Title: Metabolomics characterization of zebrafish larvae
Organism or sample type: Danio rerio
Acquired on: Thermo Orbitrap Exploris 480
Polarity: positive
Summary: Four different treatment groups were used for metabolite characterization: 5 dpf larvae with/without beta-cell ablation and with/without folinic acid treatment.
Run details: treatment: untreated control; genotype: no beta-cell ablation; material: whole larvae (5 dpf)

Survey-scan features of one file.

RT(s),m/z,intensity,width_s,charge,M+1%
469,298.097,9.6e4,5,-,-
470,173.092,2.4e5,8,-,-
470,277.109,1.8e5,8,-,-
470,386.113,1.0e5,5,-,-
470,246.206,1.0e5,17,-,-
470,166.072,8.6e4,25,-,-
471,338.145,1.9e5,13,-,-
471,227.114,1.4e5,6,-,-
471,190.082,1.4e5,5,-,-
471,114.066,6.5e5,5,-,-
471,264.119,5.7e5,5,1,8
471,198.087,5.5e5,23,-,-
471,124.087,4.8e5,3,-,-
471,363.188,3.1e5,5,1,16
471,253.130,2.4e5,14,-,-
471,103.087,1.3e5,3,-,-
471,152.057,1.3e5,25,-,-
471,159.088,1.2e5,7,-,-
472,282.156,1.6e5,7,-,-
473,88.076,6.5e5,12,1,5
473,142.035,1.9e5,76,-,-
473,101.017,1.0e5,14,-,-
474,475.177,1.0e5,4,-,-
475,360.150,6.9e5,5,1,13
475,98.071,5.1e5,3,-,-
475,343.124,4.4e5,5,1,11
475,365.106,3.4e5,5,1,18
475,266.124,3.2e5,7,1,15
475,310.176,2.1e5,10,1,22
475,460.240,1.9e5,5,-,-
475,381.080,1.7e5,5,-,-
475,156.068,1.7e5,6,-,-
475,286.140,1.5e5,8,1,14
475,85.028,1.2e5,5,-,-
475,244.141,9.7e4,5,-,-
475,302.135,9.5e4,5,-,-
475,325.113,1.6e5,5,-,-
475,303.031,1.2e5,7,-,-
477,108.056,4.5e5,5,1,8
477,373.208,9.8e4,5,-,-
477,216.134,9.2e4,5,-,-
477,213.098,9.1e4,6,-,-
477,112.051,8.2e4,23,-,-
477,304.162,6.7e5,5,1,12
477,170.092,5.4e5,10,1,8
477,359.193,5.0e5,5,1,16
477,320.184,4.9e5,4,-,-
477,367.066,4.4e5,25,1,16
477,157.074,3.6e5,12,1,6
477,364.703,2.2e5,6,2,43
477,339.176,2.2e5,6,1,15
477,408.232,1.9e5,6,-,-
477,165.088,1.7e5,12,-,-
477,294.181,1.7e5,6,1,16
477,280.128,1.5e5,5,-,-
477,393.250,1.5e5,5,-,-
477,252.109,1.3e5,18,-,-
477,387.199,9.7e4,6,-,-
477,361.183,8.8e4,7,-,-
477,319.180,8.5e4,5,-,-
478,114.066,7.0e5,9,-,-
478,81.045,5.9e5,6,-,-
478,274.013,2.1e5,54,-,-
478,82.052,1.7e5,15,-,-
478,351.176,1.4e5,6,-,-
478,122.081,8.4e4,17,-,-
479,108.056,4.1e5,6,-,-
479,272.018,5.5e5,66,-,-
479,280.139,1.9e5,6,1,13
479,371.187,1.4e5,6,-,-
479,377.146,1.3e5,6,-,-
479,289.180,9.1e4,6,-,-
479,156.088,8.3e4,21,-,-
480,290.184,5.2e5,5,-,-
481,340.198,2.1e5,6,1,18
482,85.076,3.0e5,10,-,-
482,305.228,1.0e5,6,-,-
482,284.122,9.8e4,7,-,-
482,105.104,7.8e4,3,-,-
484,81.045,5.4e5,7,-,-
484,268.104,1.7e5,26,-,-
484,229.058,1.0e5,6,-,-
485,124.087,6.5e5,4,-,-
486,230.158,1.6e5,6,-,-
487,260.197,6.3e5,15,1,16
487,105.104,2.2e5,5,-,-
487,385.726,9.9e4,7,2,42
488,241.130,4.2e5,6,1,13
489,540.264,1.5e5,6,-,-
489,207.207,8.6e4,8,-,-
489,104.112,3.4e5,16,-,-
489,276.192,1.1e5,6,-,-
490,104.103,4.2e5,12,-,-
490,261.156,1.4e5,6,-,-
490,129.102,8.2e4,13,-,-
491,106.111,1.1e5,15,-,-
491,100.063,1.5e5,7,-,-
491,99.075,8.8e4,3,-,-
492,237.090,1.6e5,7,1,13
492,148.133,1.5e5,15,1,11
492,290.183,9.3e4,6,-,-
492,268.090,8.1e4,8,-,-
493,269.093,3.6e5,8,-,-
493,245.105,1.5e5,6,-,-
493,249.107,1.7e5,8,-,-
493,135.088,7.9e4,8,-,-
494,114.066,6.3e5,12,-,-
494,116.107,4.0e5,8,1,8
494,182.097,7.7e4,7,-,-
495,222.102,5.3e5,6,-,-
495,239.150,5.0e5,9,1,12
495,245.057,4.2e5,9,1,8
495,104.111,3.2e5,8,-,-
495,198.114,1.9e5,6,-,-
495,199.123,1.6e5,6,-,-
495,368.064,1.6e5,8,-,-
495,182.110,1.2e5,6,-,-
495,238.076,9.9e4,8,-,-
495,248.161,9.2e4,7,-,-
495,263.106,8.8e4,9,-,-
495,221.099,8.3e4,6,-,-
495,261.031,8.1e4,8,-,-
495,242.642,1.7e5,6,2,21
497,274.187,7.7e5,6,1,10
497,156.070,1.2e5,4,-,-
497,290.146,8.6e4,6,-,-
497,290.209,8.0e4,6,-,-
500,262.151,4.3e5,5,1,10
500,178.059,3.2e5,60,-,-
500,214.634,8.6e4,6,-,-
501,120.102,6.4e5,2,-,-
501,234.145,1.4e5,6,1,10
502,114.066,5.9e5,18,-,-
502,428.262,2.5e5,6,1,21
502,74.060,1.6e5,15,-,-
502,90.091,1.6e5,21,-,-
502,708.337,1.0e5,6,-,-
502,401.106,8.8e4,8,1,17
502,85.076,5.8e5,12,-,-
502,204.134,2.5e5,44,-,-
505,105.111,3.2e5,3,-,-
505,275.172,9.7e4,5,-,-
505,82.053,9.7e4,20,-,-
507,246.181,2.0e5,7,1,11
507,120.106,1.0e5,10,-,-
507,215.125,8.6e4,16,-,-
510,276.167,3.8e5,7,1,10
510,134.117,1.2e5,15,-,-
510,87.092,1.6e5,17,-,-
510,176.164,1.5e5,10,-,-
512,177.135,1.2e5,18,-,-
512,142.948,9.9e4,41,-,-
513,85.076,6.8e5,15,-,-
515,246.156,3.3e5,7,1,8
517,242.208,3.4e5,9,-,-
517,164.128,3.4e5,9,1,7
518,248.161,2.3e5,7,1,12
518,262.151,1.7e5,7,1,9
518,81.045,3.9e5,11,-,-
519,232.140,1.8e5,7,1,10
519,104.071,1.2e5,13,-,-
520,87.092,2.4e5,9,-,-
521,104.992,1.5e5,29,-,-
521,128.118,1.1e5,27,-,-
521,289.162,1.2e5,6,-,-
522,218.150,9.9e4,7,-,-
523,138.135,1.7e5,9,-,-
524,121.109,7.6e5,9,-,-
524,137.125,2.3e5,9,-,-
524,161.114,2.0e5,8,-,-
524,74.060,1.8e5,16,-,-
524,244.166,1.6e5,18,1,12
524,77.091,1.1e5,13,-,-
525,234.145,1.0e5,7,-,-
528,104.107,7.6e5,11,-,-
529,117.102,5.4e5,10,1,6
529,100.076,2.6e5,11,-,-
529,139.137,1.0e5,11,-,-
530,81.045,3.6e5,7,-,-
531,114.066,6.5e5,14,-,-
532,160.108,1.1e5,9,-,-
535,85.076,7.8e5,13,1,5
535,103.087,2.8e5,16,-,-
535,87.092,2.6e5,14,-,-
535,101.071,2.3e5,43,1,5
535,119.082,9.1e4,27,-,-
535,106.086,1.2e5,9,-,-
536,81.045,3.4e5,11,-,-
536,130.098,1.3e5,28,-,-
537,118.086,4.7e5,32,-,-
537,200.197,2.5e5,27,-,-
537,194.118,9.3e4,32,-,-
538,114.066,5.6e5,4,-,-
540,246.156,2.9e5,5,1,9
540,218.150,1.8e5,5,1,8
540,158.922,9.6e4,6,-,-
541,192.123,2.2e5,12,1,7
541,196.878,1.4e5,4,-,-
541,78.956,9.8e4,6,-,-
542,122.924,6.9e5,2,-,-
542,160.901,5.8e5,5,-,-
542,156.042,4.9e5,4,-,-
542,194.033,2.0e5,9,-,-
542,162.900,8.2e4,6,-,-
543,120.966,2.3e5,8,-,-
543,274.910,2.1e5,5,-,-
543,356.855,1.7e5,5,-,-
543,330.819,1.3e5,3,-,-
543,176.894,1.3e5,10,-,-
543,309.973,8.8e4,6,-,-
544,174.896,7.9e5,5,-,-
544,114.066,5.9e5,13,-,-
544,278.952,2.8e5,5,1,14
545,214.850,2.3e5,4,-,-
545,274.852,8.3e4,6,-,-
545,231.989,3.9e5,20,-,-
545,348.785,9.6e4,7,-,-
546,100.063,3.4e5,5,-,-
546,100.039,9.6e4,4,-,-
547,197.103,3.5e5,3,-,-
547,99.055,1.9e5,21,-,-
547,125.090,1.5e5,11,-,-
547,140.082,1.2e5,20,-,-
547,72.068,1.1e5,8,-,-
548,180.872,2.4e5,9,-,-
548,125.918,2.0e5,6,-,-
548,77.927,1.5e5,5,-,-
548,500.856,1.4e5,7,-,-
548,250.808,1.0e5,8,-,-
548,694.810,9.2e4,4,-,-
548,233.987,8.6e4,5,-,-
548,556.766,8.6e4,5,-,-
548,264.928,8.3e4,5,-,-
548,306.861,6.0e5,9,-,-
548,402.840,5.9e5,7,-,-
548,206.886,4.9e5,11,-,-
548,400.882,4.1e5,16,-,-
548,376.919,2.9e5,16,-,-
548,224.898,2.3e5,11,-,-
548,388.861,2.1e5,11,-,-
548,329.966,1.5e5,12,-,-
548,684.788,9.9e4,10,-,-
549,315.879,7.5e5,7,-,-
549,486.838,7.3e5,3,-,-
549,568.784,6.9e5,3,-,-
549,794.751,6.8e5,7,1,57
549,862.714,6.7e5,8,1,39
549,472.804,6.1e5,8,-,-
549,695.781,5.8e5,5,-,-
549,609.809,5.7e5,6,-,-
549,750.722,5.1e5,3,1,19
549,420.852,5.0e5,7,-,-
549,708.829,5.0e5,3,-,-
549,652.745,4.8e5,3,-,-
549,714.784,4.7e5,7,-,-
549,502.815,4.7e5,7,-,-
549,812.761,4.5e5,7,-,-
549,79.990,4.2e5,10,-,-
549,278.943,3.9e5,20,-,-
549,611.809,3.9e5,5,-,-
549,787.752,3.8e5,4,1,37
549,358.814,3.8e5,15,-,-
549,488.836,3.8e5,5,-,-
549,745.769,3.8e5,4,-,-
549,310.829,3.8e5,7,-,-
549,408.806,3.7e5,12,-,-
549,83.224,3.6e5,8,-,-
549,806.806,3.4e5,4,-,-
549,690.771,3.3e5,6,-,-
549,192.907,3.2e5,4,-,-
549,570.780,3.0e5,11,-,-
549,744.771,3.0e5,7,-,-
549,793.762,3.0e5,2,-,-
549,596.836,2.9e5,7,-,-
549,894.722,2.9e5,3,-,-
549,738.762,2.8e5,6,1,52
549,305.870,2.7e5,12,-,-
549,786.757,2.6e5,4,-,-
549,80.534,2.6e5,5,-,-
549,474.899,2.5e5,5,-,-
549,743.786,2.5e5,8,-,-
549,319.874,2.5e5,9,-,-
549,791.776,2.5e5,7,-,-
549,404.838,2.5e5,3,-,-
549,236.931,2.4e5,8,-,-
549,334.866,2.4e5,7,-,-
549,836.739,2.3e5,3,1,67
549,506.783,2.3e5,8,-,-
549,792.776,2.3e5,6,-,-
549,841.761,2.2e5,7,-,-
549,842.751,2.2e5,3,-,-
549,707.788,2.2e5,7,-,-
549,807.764,2.1e5,3,-,-
549,664.791,2.1e5,4,-,-
549,768.734,2.1e5,9,-,-
549,670.759,2.1e5,11,-,-
549,848.700,2.0e5,13,-,-
549,317.877,2.0e5,10,-,-
549,182.964,1.9e5,5,-,-
549,572.877,1.9e5,10,-,-
549,702.738,1.9e5,2,-,-
549,96.925,1.9e5,20,-,-
549,835.744,1.9e5,5,-,-
549,850.699,1.9e5,11,-,-
549,221.897,1.8e5,9,-,-
549,618.806,1.8e5,6,-,-
549,662.793,1.7e5,9,-,-
549,815.272,1.7e5,5,-,-
549,885.729,1.6e5,7,-,-
549,686.788,1.6e5,7,-,-
549,586.813,1.5e5,14,-,-
549,80.756,1.4e5,7,-,-
549,828.777,1.4e5,7,-,-
549,746.273,1.3e5,4,-,-
549,177.879,1.3e5,20,-,-
549,602.791,1.3e5,7,-,-
549,83.724,1.2e5,5,-,-
549,762.761,1.1e5,7,-,-
549,531.827,8.7e4,10,-,-
549,316.929,8.4e4,4,-,-
550,584.816,3.5e5,9,-,-
550,688.774,3.1e5,9,-,-
550,334.919,2.6e5,9,-,-
550,843.745,2.4e5,4,-,-
550,456.791,2.4e5,8,-,-
550,654.744,2.3e5,5,-,-
550,413.856,1.6e5,8,-,-
550,554.768,1.4e5,6,-,-
550,780.740,1.3e5,6,-,-
550,760.773,1.2e5,3,-,-
550,282.980,1.2e5,5,-,-
550,472.823,1.1e5,7,-,-
550,280.941,1.1e5,16,-,-
550,82.052,1.1e5,34,-,-
550,690.275,9.6e4,9,-,-
550,132.213,9.1e4,5,-,-
550,785.766,1.9e5,8,-,-
550,418.837,1.1e5,10,-,-
550,107.719,1.0e5,8,-,-
550,204.094,8.2e4,11,-,-
551,196.119,2.5e5,13,-,-
552,109.917,7.3e5,7,-,-
552,136.947,6.5e5,14,-,-
552,136.935,6.0e5,12,-,-
552,140.936,5.2e5,12,-,-
552,81.045,4.9e5,32,-,-
552,121.923,4.5e5,14,-,-
552,432.853,3.5e5,3,-,-
552,892.725,2.6e5,8,-,-
552,697.283,2.6e5,7,-,-
552,689.773,2.6e5,10,-,-
552,511.833,2.3e5,9,-,-
552,528.796,2.3e5,5,-,-
552,392.906,2.1e5,18,-,-
552,318.854,2.0e5,6,-,-
552,746.768,1.9e5,10,-,-
552,687.789,1.8e5,7,-,-
552,446.762,1.5e5,15,-,-
552,617.809,1.4e5,7,-,-
552,808.265,1.4e5,5,-,-
552,595.795,1.3e5,7,-,-
552,724.844,9.6e4,5,-,-
552,833.755,9.4e4,5,-,-
552,474.802,9.2e4,8,-,-
552,111.915,9.0e4,11,-,-
553,498.859,3.7e5,12,-,-
553,80.534,1.6e5,3,-,-
553,736.778,1.6e5,3,-,-
553,865.714,1.6e5,9,-,-
553,742.786,1.5e5,9,-,-
553,739.262,1.4e5,7,-,-
553,410.804,1.4e5,11,-,-
553,312.827,1.3e5,7,-,-
553,601.796,1.3e5,7,-,-
553,333.884,1.3e5,4,-,-
553,471.809,1.2e5,4,-,-
553,696.283,1.2e5,3,-,-
553,290.873,1.2e5,4,-,-
553,664.791,1.1e5,3,-,-
553,612.777,1.1e5,5,-,-
553,332.846,1.0e5,5,-,-
553,201.089,1.0e5,7,-,-
553,112.896,1.0e5,10,-,-
553,178.879,9.5e4,9,-,-
553,669.761,8.0e4,4,-,-
554,234.889,1.0e5,8,-,-
554,737.764,2.3e5,11,-,-
554,278.866,1.7e5,19,-,-
554,604.760,1.5e5,4,-,-
554,670.853,1.2e5,6,-,-
554,376.826,1.1e5,6,-,-
555,85.076,6.4e5,5,-,-
555,114.066,6.2e5,10,-,-
555,179.093,3.8e5,10,-,-
555,74.060,2.5e5,7,-,-
557,276.868,5.5e5,19,-,-
557,334.875,4.5e5,8,-,-
557,330.819,1.8e5,12,-,-
557,360.812,1.2e5,15,-,-
557,516.811,1.1e5,7,-,-
